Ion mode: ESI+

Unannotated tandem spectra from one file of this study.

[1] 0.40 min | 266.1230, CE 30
VS, > 60 %: 156.998, 241.091, 243.107
S, 25–60 %: 142.982, 197.029, 199.044, 227.894
M, 5–25 %: 98.956, 116.966, 159.013, 183.013, 185.029, 201.060, 208.883, 209.883, 224.927, 226.894, 255.889, 255.891, 266.123
W, ≤ 5 %: 144.997, 255.881

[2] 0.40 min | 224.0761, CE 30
VS, > 60 %: 156.998, 199.044
S, 25–60 %: 116.966, 139.982, 155.975, 197.029, 200.972, 201.060
M, 5–25 %: 80.946, 98.956, 142.982, 153.959, 159.013, 174.993, 177.956, 182.029, 183.013, 185.029, 224.076
W, ≤ 5 %: 84.938, 102.949, 159.946

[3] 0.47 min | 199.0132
VS, > 60 %: 199.013

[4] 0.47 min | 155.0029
VS, > 60 %: 155.003
M, 5–25 %: 153.008

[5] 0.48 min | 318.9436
VS, > 60 %: 318.944
M, 5–25 %: 316.948

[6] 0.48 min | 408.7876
VS, > 60 %: 408.788
M, 5–25 %: 406.792

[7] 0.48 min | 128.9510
VS, > 60 %: 128.951
M, 5–25 %: 126.956

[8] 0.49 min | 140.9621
VS, > 60 %: 140.962
M, 5–25 %: 136.967

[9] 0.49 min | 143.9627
VS, > 60 %: 141.959
M, 5–25 %: 139.963
W, ≤ 5 %: 140.962

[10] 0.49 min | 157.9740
VS, > 60 %: 157.974
M, 5–25 %: 155.974

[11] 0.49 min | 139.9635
VS, > 60 %: 139.963

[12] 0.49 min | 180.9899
VS, > 60 %: 180.990

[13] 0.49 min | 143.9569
VS, > 60 %: 141.959
M, 5–25 %: 139.964
W, ≤ 5 %: 140.962

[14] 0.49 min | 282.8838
VS, > 60 %: 282.884
M, 5–25 %: 280.889

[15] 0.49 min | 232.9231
VS, > 60 %: 232.923
M, 5–25 %: 230.928

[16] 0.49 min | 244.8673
VS, > 60 %: 244.867
W, ≤ 5 %: 242.872

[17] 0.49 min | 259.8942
VS, > 60 %: 259.894
M, 5–25 %: 257.899

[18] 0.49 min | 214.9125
VS, > 60 %: 214.912
M, 5–25 %: 212.917

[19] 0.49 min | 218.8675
VS, > 60 %: 218.867
M, 5–25 %: 216.872

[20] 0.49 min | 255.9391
VS, > 60 %: 255.939
M, 5–25 %: 253.944

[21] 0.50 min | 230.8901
VS, > 60 %: 230.890
M, 5–25 %: 228.895

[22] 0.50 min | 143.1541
VS, > 60 %: 143.154

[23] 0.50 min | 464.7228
VS, > 60 %: 464.722
S, 25–60 %: 462.727
W, ≤ 5 %: 460.732

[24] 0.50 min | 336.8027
VS, > 60 %: 336.802
M, 5–25 %: 334.807

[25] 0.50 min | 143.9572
VS, > 60 %: 141.959
M, 5–25 %: 139.964
W, ≤ 5 %: 140.962

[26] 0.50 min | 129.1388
VS, > 60 %: 129.139

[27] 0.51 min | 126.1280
VS, > 60 %: 126.128

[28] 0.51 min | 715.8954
VS, > 60 %: 715.895
M, 5–25 %: 713.900
W, ≤ 5 %: 711.904

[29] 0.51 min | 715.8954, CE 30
VS, > 60 %: 567.810
S, 25–60 %: 492.778
M, 5–25 %: 346.847, 364.858, 391.729, 393.885, 421.880, 437.736, 539.816, 623.885, 669.890
W, ≤ 5 %: 63.089, 328.837, 336.803, 375.757, 394.892, 409.741, 431.745, 464.783, 477.815, 493.809, 521.805

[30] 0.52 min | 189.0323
VS, > 60 %: 189.032
M, 5–25 %: 187.037
